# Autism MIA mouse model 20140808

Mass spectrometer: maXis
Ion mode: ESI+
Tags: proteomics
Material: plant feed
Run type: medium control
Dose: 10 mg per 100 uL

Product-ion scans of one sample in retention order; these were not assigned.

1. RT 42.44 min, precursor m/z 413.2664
(109.0995,39%) (116.0543,41%) (134.0609,53%) (172.1186,43%) (203.1335,40%) (371.1643,79%) (372.1637,100%) (410.3368,47%) (411.3013,41%) (413.2634,54%)

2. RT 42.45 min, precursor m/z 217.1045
(151.9771,18%) (156.0820,26%) (189.1059,15%) (195.1127,15%) (202.1256,17%) (203.1351,22%) (209.1358,24%) (215.1555,17%) (215.1817,21%) (217.1034,100%)

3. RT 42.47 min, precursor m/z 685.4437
(215.1703,31%) (292.9392,41%) (317.2147,31%) (359.1084,32%) (407.2425,57%) (539.4543,33%) (659.2939,30%) (683.4551,81%) (683.5403,39%) (685.4451,100%)

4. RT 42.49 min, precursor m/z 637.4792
(158.9610,55%) (430.9301,43%) (516.3596,33%) (622.6839,37%) (634.4238,52%) (634.5032,39%) (634.5400,36%) (635.4271,34%) (635.4767,42%) (637.4775,100%)

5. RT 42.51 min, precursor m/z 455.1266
(128.1461,61%) (179.0680,56%) (245.2029,53%) (354.1079,54%) (377.7129,55%) (452.2023,50%) (452.3353,72%) (453.3089,100%) (453.3278,65%) (453.3412,72%)

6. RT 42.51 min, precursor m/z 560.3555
(203.1843,18%) (216.1390,22%) (309.2789,22%) (383.0816,22%) (407.2641,18%) (423.2852,21%) (517.2903,19%) (542.3443,20%) (543.8600,21%) (560.3550,100%)

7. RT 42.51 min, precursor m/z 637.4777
(158.9643,37%) (226.9494,27%) (362.9245,25%) (430.9099,37%) (616.0897,28%) (634.4296,82%) (635.4260,49%) (635.4805,45%) (635.5536,31%) (637.4755,100%)

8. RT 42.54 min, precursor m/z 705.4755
(205.1483,37%) (226.9506,62%) (430.9203,76%) (637.4794,44%) (638.4744,63%) (701.5522,39%) (702.4435,40%) (703.4780,41%) (703.5358,65%) (705.4813,100%)

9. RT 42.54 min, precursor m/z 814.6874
(146.1398,10%) (184.0737,100%) (185.0771,15%) (249.1713,10%) (288.1857,11%) (410.8607,10%) (625.5257,10%) (633.4738,10%) (812.5314,15%) (814.6849,21%)

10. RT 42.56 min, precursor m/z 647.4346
(330.8717,20%) (446.9063,17%) (534.8627,21%) (561.4042,32%) (641.3439,17%) (644.4185,26%) (644.5211,28%) (645.4246,33%) (645.5101,17%) (647.4395,100%)

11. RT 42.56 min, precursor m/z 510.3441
(202.1214,98%) (216.1337,56%) (217.1484,49%) (285.2289,34%) (406.3219,27%) (494.3689,35%) (507.3282,30%) (508.3209,48%) (508.5613,37%) (510.3465,100%)

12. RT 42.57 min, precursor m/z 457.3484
(172.1188,9%) (211.0934,9%) (325.2322,9%) (387.2705,10%) (442.3517,11%) (454.2650,16%) (454.3690,9%) (455.3308,13%) (455.3735,9%) (457.3499,100%)

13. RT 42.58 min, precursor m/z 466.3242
(226.9504,23%) (268.1701,39%) (269.1690,37%) (287.0996,24%) (340.2349,23%) (402.2708,22%) (423.2735,29%) (447.3016,53%) (448.2974,23%) (466.3263,100%)

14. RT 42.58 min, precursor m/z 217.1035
(125.9724,15%) (144.0484,18%) (150.9735,13%) (156.0771,14%) (174.1258,14%) (185.1095,20%) (187.1119,18%) (188.1117,17%) (213.2082,14%) (217.1072,100%)

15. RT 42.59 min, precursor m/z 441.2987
(149.1316,42%) (269.1963,34%) (371.1602,79%) (372.1638,48%) (373.2346,47%) (438.2389,40%) (438.2845,35%) (438.3284,44%) (439.3346,47%) (441.2953,100%)

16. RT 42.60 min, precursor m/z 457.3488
(178.0370,10%) (179.0735,10%) (352.1691,12%) (401.2023,11%) (454.2733,24%) (454.9052,11%) (455.1185,18%) (455.2939,12%) (455.3635,10%) (457.3463,100%)

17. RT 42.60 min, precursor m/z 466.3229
(130.0566,52%) (226.9443,47%) (265.9785,47%) (268.1691,82%) (284.2116,46%) (357.1508,55%) (364.2864,66%) (377.2264,44%) (464.3089,54%) (466.3209,100%)

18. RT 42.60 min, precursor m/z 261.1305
(173.8844,5%) (245.2281,15%) (247.1285,21%) (249.0615,7%) (249.1368,14%) (259.1175,24%) (261.1339,100%)

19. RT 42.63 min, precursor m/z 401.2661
(173.0067,25%) (203.0686,36%) (221.0800,33%) (221.1094,21%) (231.1371,26%) (277.1398,100%) (283.2617,27%) (345.1965,27%) (399.2810,30%) (401.2632,43%)

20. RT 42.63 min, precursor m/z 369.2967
(124.0885,18%) (132.1036,29%) (243.0121,20%) (302.2122,18%) (304.1516,22%) (325.3520,20%) (349.3044,23%) (358.2714,19%) (367.2826,38%) (369.2950,100%)

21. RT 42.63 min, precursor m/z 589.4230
(145.9690,19%) (171.1231,19%) (400.9151,20%) (477.3069,19%) (516.2007,19%) (586.4551,32%) (587.2338,34%) (587.4000,32%) (587.5442,49%) (589.4238,100%)

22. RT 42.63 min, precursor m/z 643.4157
(153.0036,23%) (157.1273,28%) (161.0229,24%) (371.1685,27%) (561.3950,52%) (611.3645,26%) (640.9251,34%) (641.4401,72%) (641.4945,33%) (643.4182,100%)

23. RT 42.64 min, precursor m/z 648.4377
(247.8323,33%) (265.1776,35%) (403.1883,31%) (462.9234,30%) (496.3053,29%) (509.2023,42%) (581.3839,30%) (593.1152,32%) (645.4288,39%) (648.4324,100%)

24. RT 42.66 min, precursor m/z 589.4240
(282.1767,16%) (309.7058,15%) (533.2572,17%) (561.2515,15%) (586.4354,15%) (586.6855,15%) (587.3538,25%) (587.4082,37%) (587.5482,29%) (589.4311,100%)

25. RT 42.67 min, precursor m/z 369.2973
(199.1253,17%) (218.9442,20%) (222.7956,17%) (238.8846,16%) (299.0846,18%) (303.1572,15%) (367.1802,16%) (367.2756,33%) (367.2852,28%) (369.2978,100%)

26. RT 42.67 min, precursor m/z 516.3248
(202.1242,54%) (255.2452,34%) (347.1335,33%) (473.2684,38%) (482.3154,34%) (502.3351,57%) (503.3358,43%) (514.3540,45%) (514.3925,39%) (516.3252,100%)

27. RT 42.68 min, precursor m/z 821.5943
(184.0721,35%) (226.9533,21%) (358.2152,23%) (455.2361,19%) (656.5332,21%) (660.1923,20%) (687.4867,23%) (817.5413,21%) (819.5403,22%) (821.5944,100%)

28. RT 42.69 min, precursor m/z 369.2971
(124.9387,11%) (132.1038,12%) (133.1092,12%) (218.1503,12%) (249.1651,11%) (285.2994,9%) (328.1855,12%) (367.2707,14%) (367.2966,11%) (369.2990,100%)

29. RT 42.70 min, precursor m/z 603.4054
(188.0353,35%) (209.1358,27%) (334.1539,24%) (436.2529,23%) (518.3780,37%) (542.8592,26%) (600.4074,39%) (601.3923,27%) (601.4665,31%) (603.4058,100%)

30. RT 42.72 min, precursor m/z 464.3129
(133.1092,43%) (175.0981,42%) (188.1087,100%) (189.1058,39%) (205.1083,43%) (216.1324,91%) (217.1444,43%) (234.1469,39%) (269.1732,38%) (464.3125,78%)

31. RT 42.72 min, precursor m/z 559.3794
(91.0514,29%) (145.0981,24%) (206.1408,25%) (283.2804,29%) (401.8517,26%) (454.4597,23%) (544.3416,23%) (556.6999,29%) (557.4471,31%) (559.3865,100%)

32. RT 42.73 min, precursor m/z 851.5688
(146.9801,23%) (184.0717,29%) (185.0823,21%) (197.9734,20%) (488.8236,17%) (574.3845,21%) (760.8141,18%) (808.0054,19%) (848.5013,16%) (851.5696,100%)

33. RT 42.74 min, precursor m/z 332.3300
(91.0628,21%) (124.1219,18%) (165.1223,21%) (187.1499,19%) (226.2347,20%) (240.2772,18%) (274.7954,24%) (300.7413,24%) (317.3233,20%) (332.3299,100%)

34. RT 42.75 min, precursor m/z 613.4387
(373.9692,23%) (392.8561,21%) (539.2459,49%) (547.3541,21%) (549.2169,21%) (583.2211,22%) (590.5657,22%) (610.3453,66%) (611.4277,57%) (613.4404,100%)

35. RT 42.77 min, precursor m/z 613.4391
(273.1888,22%) (284.2525,20%) (474.3079,21%) (525.2242,21%) (539.2436,100%) (568.4565,20%) (598.4516,22%) (611.3339,22%) (611.4460,84%) (611.8280,22%)

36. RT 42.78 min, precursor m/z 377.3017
(105.0359,31%) (123.0408,27%) (158.9578,24%) (222.9087,25%) (286.9145,31%) (348.8108,32%) (363.2435,34%) (375.2185,25%) (375.3241,60%) (377.2964,100%)

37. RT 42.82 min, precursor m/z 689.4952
(278.9519,22%) (325.2737,20%) (326.2710,23%) (336.7217,27%) (351.2065,23%) (353.2334,26%) (685.4610,22%) (686.4556,24%) (687.4811,82%) (689.4989,100%)

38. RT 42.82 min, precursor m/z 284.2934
(162.9875,31%) (199.1280,40%) (227.1689,35%) (230.0438,27%) (256.2725,38%) (263.0670,26%) (266.2086,33%) (282.2249,36%) (282.2850,47%) (284.2961,100%)

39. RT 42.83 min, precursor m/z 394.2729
(82.9502,16%) (137.0853,20%) (174.1256,31%) (183.1149,17%) (183.7911,16%) (224.1811,19%) (264.2722,16%) (303.2227,18%) (325.2144,36%) (394.2719,100%)

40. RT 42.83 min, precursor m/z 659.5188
(95.0844,22%) (272.2689,23%) (295.1179,22%) (462.7267,22%) (535.2670,22%) (575.4105,25%) (657.2496,22%) (657.4267,48%) (657.5024,100%) (659.5186,42%)

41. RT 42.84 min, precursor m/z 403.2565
(103.9533,26%) (137.9739,27%) (198.9596,28%) (205.1937,34%) (209.0752,27%) (264.2733,29%) (389.2452,31%) (401.2384,33%) (401.3008,85%) (403.2613,100%)

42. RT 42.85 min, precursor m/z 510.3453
(140.8577,32%) (202.1233,81%) (216.1357,58%) (217.1417,45%) (440.1494,37%) (469.3327,52%) (507.7671,34%) (508.3295,46%) (508.4082,41%) (510.3442,100%)

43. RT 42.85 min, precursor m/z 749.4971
(191.1681,19%) (223.0984,18%) (325.8509,27%) (383.2574,88%) (384.2632,58%) (385.2607,27%) (386.2581,34%) (411.9133,19%) (747.5509,22%) (749.5053,100%)

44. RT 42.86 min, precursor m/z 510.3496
(202.1239,100%) (216.1395,59%) (217.1474,51%) (234.1488,56%) (242.9316,35%) (285.2153,31%) (293.2111,41%) (470.3310,47%) (496.3426,34%) (510.3496,50%)

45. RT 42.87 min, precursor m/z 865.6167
(123.0826,39%) (184.0729,56%) (283.0194,30%) (326.2317,34%) (383.2555,52%) (385.2727,33%) (481.3329,31%) (505.3187,30%) (745.8041,32%) (865.6216,100%)

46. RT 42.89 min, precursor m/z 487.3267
(122.0916,18%) (125.0787,17%) (201.1088,21%) (207.0756,18%) (327.2240,18%) (391.2296,17%) (445.3012,18%) (452.7949,21%) (485.3380,23%) (487.3259,100%)

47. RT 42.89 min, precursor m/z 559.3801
(133.1069,30%) (211.0962,23%) (216.1367,21%) (350.2419,27%) (474.3506,36%) (494.2960,21%) (557.2773,24%) (557.3652,28%) (557.4357,49%) (559.3804,100%)

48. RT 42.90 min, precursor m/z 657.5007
(135.1154,48%) (149.0951,46%) (153.0480,47%) (245.8949,55%) (283.1365,43%) (653.4890,45%) (655.3258,43%) (655.4451,74%) (655.9369,43%) (657.5067,100%)

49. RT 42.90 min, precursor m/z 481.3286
(73.9176,74%) (88.0831,67%) (130.9655,62%) (146.9897,68%) (155.1738,64%) (201.0496,97%) (383.2624,100%) (479.2532,75%) (479.2633,72%) (479.2974,74%)

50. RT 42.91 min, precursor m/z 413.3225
(135.0460,14%) (185.0173,12%) (227.7720,12%) (283.1432,12%) (397.9817,12%) (410.3486,12%) (411.2441,16%) (411.2738,13%) (411.3087,19%) (413.3236,100%)

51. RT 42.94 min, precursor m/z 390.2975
(136.0789,16%) (149.0247,15%) (173.1194,24%) (237.1173,21%) (325.2120,18%) (329.2441,18%) (348.3389,22%) (375.2859,15%) (388.2893,28%) (390.2996,100%)

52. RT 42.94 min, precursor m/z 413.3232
(122.1137,20%) (271.1339,20%) (289.1515,18%) (292.1803,16%) (300.9070,18%) (311.2341,20%) (361.1878,16%) (411.2683,35%) (411.3106,33%) (413.3218,100%)

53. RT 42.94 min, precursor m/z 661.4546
(157.1000,27%) (160.0328,27%) (325.2196,37%) (363.2553,32%) (542.3310,30%) (629.0178,28%) (658.5189,31%) (659.4473,56%) (659.5191,74%) (661.4570,100%)

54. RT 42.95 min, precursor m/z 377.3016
(105.0371,8%) (147.1127,8%) (184.0690,8%) (203.1249,9%) (214.1210,8%) (282.2303,8%) (292.9865,8%) (375.2422,10%) (375.3244,8%) (377.3029,100%)

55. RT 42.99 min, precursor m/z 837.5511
(158.9627,34%) (226.9511,72%) (477.3241,33%) (497.9554,24%) (766.5159,23%) (777.6078,23%) (778.6171,28%) (834.6758,33%) (835.6771,60%) (837.5576,100%)

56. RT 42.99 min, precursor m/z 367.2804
(130.1610,21%) (137.8736,22%) (177.1491,26%) (209.1127,25%) (306.0905,24%) (324.9972,21%) (352.9570,25%) (361.8759,23%) (365.2687,45%) (367.2818,100%)

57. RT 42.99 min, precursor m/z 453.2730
(159.1031,20%) (187.0392,20%) (335.1617,18%) (383.2558,54%) (389.3122,18%) (413.2714,18%) (450.3605,27%) (451.1978,21%) (451.2970,27%) (453.2765,100%)

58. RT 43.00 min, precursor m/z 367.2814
(146.8477,10%) (178.9247,15%) (247.1038,18%) (306.7105,15%) (331.3280,11%) (351.3116,12%) (365.1312,21%) (365.1552,18%) (365.2668,17%) (367.2815,100%)

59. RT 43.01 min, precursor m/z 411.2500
(121.1048,24%) (143.1071,29%) (217.0855,24%) (318.1888,23%) (323.2466,27%) (337.3175,28%) (371.1588,45%) (398.2720,27%) (409.2719,83%) (411.2549,100%)

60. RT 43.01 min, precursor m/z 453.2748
(105.0698,32%) (132.0765,31%) (187.0348,28%) (346.2540,32%) (383.2509,51%) (413.2621,42%) (450.8116,35%) (451.2840,35%) (451.3493,36%) (453.2754,100%)

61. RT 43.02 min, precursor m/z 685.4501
(136.1138,77%) (191.1273,72%) (244.1643,84%) (326.2861,80%) (333.2060,81%) (353.2210,90%) (575.4393,72%) (599.3522,77%) (682.4385,93%) (683.4264,100%)

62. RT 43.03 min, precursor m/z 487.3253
(164.1019,24%) (209.1275,26%) (385.2325,37%) (430.2713,25%) (448.3250,28%) (449.3362,29%) (468.3408,23%) (471.3371,25%) (485.2604,38%) (485.3454,100%)

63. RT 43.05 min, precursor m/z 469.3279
(122.0962,19%) (158.9629,18%) (216.0523,21%) (431.2288,20%) (466.3326,34%) (466.8301,20%) (467.2307,20%) (467.3199,29%) (467.3330,24%) (469.3276,100%)

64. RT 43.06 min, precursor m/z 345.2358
(88.0739,34%) (149.1220,24%) (157.0677,21%) (159.8996,21%) (226.2141,33%) (230.1800,24%) (301.2282,35%) (318.2811,19%) (327.3036,27%) (345.2369,100%)

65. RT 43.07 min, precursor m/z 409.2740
(107.0443,6%) (180.1052,6%) (261.2318,6%) (264.2774,10%) (301.2178,6%) (406.3215,8%) (407.2222,6%) (407.3109,9%) (407.3571,8%) (409.2763,100%)

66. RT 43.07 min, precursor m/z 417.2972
(137.0549,8%) (240.8686,8%) (265.8684,7%) (351.1325,8%) (363.3913,7%) (409.3586,8%) (414.2545,7%) (415.1860,8%) (415.2951,8%) (417.2996,100%)

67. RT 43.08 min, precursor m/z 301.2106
(91.0534,15%) (161.8799,16%) (224.1278,18%) (258.2635,20%) (275.2541,15%) (283.2841,19%) (286.1670,19%) (299.1799,15%) (299.2809,18%) (301.2126,100%)

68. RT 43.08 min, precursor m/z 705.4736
(217.0854,14%) (330.2173,12%) (345.2242,13%) (637.4863,47%) (638.4834,28%) (639.4897,42%) (701.4745,16%) (702.4401,13%) (703.4693,52%) (705.4788,100%)

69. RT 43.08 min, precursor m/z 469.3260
(190.0312,21%) (211.0964,20%) (329.1231,20%) (329.1736,23%) (399.2569,27%) (399.2910,20%) (401.3260,22%) (467.3118,24%) (467.7810,20%) (469.3268,100%)

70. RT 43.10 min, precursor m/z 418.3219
(96.0684,55%) (145.1916,47%) (273.0639,66%) (296.6919,58%) (327.2528,49%) (349.6876,50%) (357.1620,57%) (358.2265,63%) (416.1508,51%) (416.2810,100%)

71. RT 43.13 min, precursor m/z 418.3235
(121.0697,16%) (163.0768,15%) (191.1216,21%) (296.0928,17%) (347.2151,18%) (349.1301,16%) (376.7862,16%) (387.9361,18%) (416.2782,38%) (418.3197,100%)

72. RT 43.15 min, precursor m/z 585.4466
(140.1460,26%) (175.0772,27%) (226.1481,30%) (355.1822,30%) (481.3378,27%) (582.3232,33%) (583.3710,47%) (583.4213,35%) (583.4642,84%) (585.4504,100%)

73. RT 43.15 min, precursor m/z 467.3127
(187.0902,14%) (188.0463,17%) (234.1498,15%) (239.1185,16%) (274.9308,16%) (311.0869,15%) (351.2331,15%) (427.1904,15%) (465.3206,43%) (467.3117,100%)

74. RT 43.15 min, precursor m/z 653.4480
(228.9895,23%) (341.2189,23%) (377.2382,23%) (472.6761,26%) (583.3718,24%) (585.4401,64%) (586.4510,28%) (650.4492,31%) (651.4257,79%) (653.4512,100%)

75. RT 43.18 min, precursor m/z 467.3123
(174.0864,8%) (252.0523,9%) (295.2173,8%) (343.1798,8%) (351.2217,8%) (399.2844,8%) (417.2593,9%) (435.3477,8%) (465.3143,14%) (467.3138,100%)

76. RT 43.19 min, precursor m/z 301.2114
(91.0591,3%) (125.0566,3%) (165.9797,3%) (166.8110,3%) (182.1179,4%) (212.2386,3%) (228.1895,3%) (240.2423,3%) (259.2584,2%) (301.2128,100%)

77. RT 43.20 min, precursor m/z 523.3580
(141.0988,17%) (201.1090,18%) (272.1937,17%) (371.1937,16%) (403.3885,16%) (406.2818,16%) (477.2874,17%) (479.3499,16%) (521.3759,16%) (523.3610,100%)

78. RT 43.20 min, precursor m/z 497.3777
(201.1174,19%) (230.1526,19%) (257.1746,19%) (301.3143,20%) (355.1652,20%) (452.3213,19%) (494.3704,33%) (495.2684,28%) (495.3040,22%) (497.3798,100%)

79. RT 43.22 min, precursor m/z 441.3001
(140.1082,25%) (163.0764,23%) (173.0251,21%) (353.1887,21%) (371.1580,22%) (412.1840,21%) (438.3031,21%) (439.1598,23%) (439.2738,35%) (441.2991,100%)

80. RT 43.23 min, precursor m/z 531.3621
(148.0744,13%) (325.2347,16%) (339.2705,14%) (381.1030,17%) (485.1149,13%) (528.3820,14%) (529.0915,13%) (529.3647,23%) (529.4375,14%) (531.3625,100%)

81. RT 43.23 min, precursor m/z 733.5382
(151.1494,16%) (184.0749,16%) (321.3394,15%) (382.8250,15%) (696.4653,15%) (707.4470,15%) (730.5366,18%) (731.4255,34%) (731.5110,23%) (733.5435,100%)

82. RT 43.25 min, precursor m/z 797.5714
(184.0726,33%) (221.0889,23%) (409.2743,100%) (410.2795,38%) (614.5186,43%) (615.5095,45%) (616.5188,14%) (793.5629,15%) (794.5047,20%) (795.5685,16%)

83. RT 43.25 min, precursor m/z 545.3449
(137.0629,50%) (216.0753,26%) (233.0826,47%) (233.1069,27%) (289.1064,26%) (477.2834,27%) (542.3461,33%) (543.3702,54%) (543.4898,25%) (545.3397,100%)

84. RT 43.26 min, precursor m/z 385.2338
(105.0357,65%) (110.1073,19%) (123.0473,54%) (159.0806,15%) (172.0533,20%) (189.1633,17%) (285.2892,15%) (341.1084,19%) (383.2591,31%) (385.2354,100%)

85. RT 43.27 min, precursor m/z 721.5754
(184.0756,20%) (245.2062,20%) (285.0306,22%) (447.3110,21%) (577.5097,24%) (585.4561,21%) (595.8749,23%) (717.5287,25%) (719.4905,50%) (721.5671,100%)

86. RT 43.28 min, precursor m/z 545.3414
(233.0735,31%) (234.0818,18%) (289.0997,27%) (301.2141,21%) (363.9902,19%) (417.3712,24%) (473.4155,19%) (476.1154,18%) (543.3679,48%) (545.3387,100%)

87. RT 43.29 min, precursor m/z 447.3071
(163.1475,20%) (203.1845,14%) (209.1173,19%) (243.9402,16%) (291.1932,15%) (409.3059,14%) (411.3768,16%) (429.3262,17%) (445.3516,16%) (447.3068,100%)

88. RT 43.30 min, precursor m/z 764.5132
(184.0707,45%) (439.2294,48%) (480.2209,30%) (487.2462,30%) (623.5006,29%) (760.4762,43%) (761.3812,31%) (761.4899,100%) (761.5926,30%) (764.5137,74%)

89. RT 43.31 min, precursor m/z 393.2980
(108.0446,17%) (151.0443,15%) (152.1341,20%) (175.9862,19%) (185.1581,14%) (190.9951,15%) (283.0440,14%) (286.0490,19%) (390.2988,18%) (393.2976,100%)

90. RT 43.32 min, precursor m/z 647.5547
(282.2906,39%) (303.1572,38%) (559.3782,39%) (576.4028,36%) (630.4302,37%) (630.6253,38%) (643.2238,34%) (644.5360,42%) (645.3735,95%) (647.5626,100%)

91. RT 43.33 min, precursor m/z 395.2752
(145.0408,13%) (184.0746,15%) (186.9352,10%) (285.0548,15%) (299.0608,9%) (333.1768,9%) (357.1535,11%) (393.2968,62%) (393.4086,11%) (395.2781,100%)

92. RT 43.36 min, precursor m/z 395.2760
(163.0995,24%) (278.8959,23%) (283.0298,31%) (301.0729,27%) (350.3504,27%) (357.1330,22%) (375.3016,28%) (393.1661,23%) (393.3024,100%) (395.2804,91%)

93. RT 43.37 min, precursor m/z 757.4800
(146.9819,29%) (184.0727,89%) (185.0798,27%) (463.2881,25%) (687.4902,42%) (688.5023,43%) (689.4997,100%) (690.5052,61%) (691.5015,35%) (754.5120,31%)

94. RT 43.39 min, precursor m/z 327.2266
(140.1436,23%) (147.0260,24%) (184.8038,16%) (228.1295,23%) (261.1288,19%) (324.3271,20%) (325.2086,67%) (325.2520,19%) (325.3261,21%) (327.2281,100%)

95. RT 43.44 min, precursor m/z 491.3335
(108.0798,32%) (148.0794,30%) (187.0358,31%) (256.1677,29%) (270.2400,53%) (322.0317,46%) (426.2988,33%) (489.3168,51%) (489.3585,30%) (491.3346,100%)

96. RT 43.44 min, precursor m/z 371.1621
(170.1620,37%) (223.0087,28%) (265.0452,37%) (301.2106,84%) (302.2576,33%) (303.2301,47%) (329.2494,31%) (369.1815,28%) (369.3018,63%) (371.1648,100%)

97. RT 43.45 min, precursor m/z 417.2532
(173.0951,32%) (186.0802,54%) (332.1518,40%) (355.2890,34%) (387.2029,41%) (401.2152,36%) (414.3070,50%) (414.3380,32%) (415.2779,36%) (417.2568,100%)

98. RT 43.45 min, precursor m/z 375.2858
(85.0612,17%) (178.9725,15%) (189.1635,15%) (264.9125,12%) (293.1808,13%) (296.8669,14%) (306.1811,13%) (327.2278,26%) (373.2764,14%) (375.2886,100%)

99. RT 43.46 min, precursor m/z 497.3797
(215.1293,23%) (226.9504,21%) (230.1497,22%) (300.2312,68%) (310.2175,28%) (417.2617,31%) (441.3024,24%) (480.3466,46%) (495.3053,57%) (497.3811,100%)

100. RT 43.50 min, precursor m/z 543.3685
(105.0705,41%) (233.0742,58%) (263.1316,43%) (265.1227,41%) (289.1027,58%) (332.1752,38%) (473.3375,39%) (540.3640,40%) (541.3488,100%) (541.3811,51%)
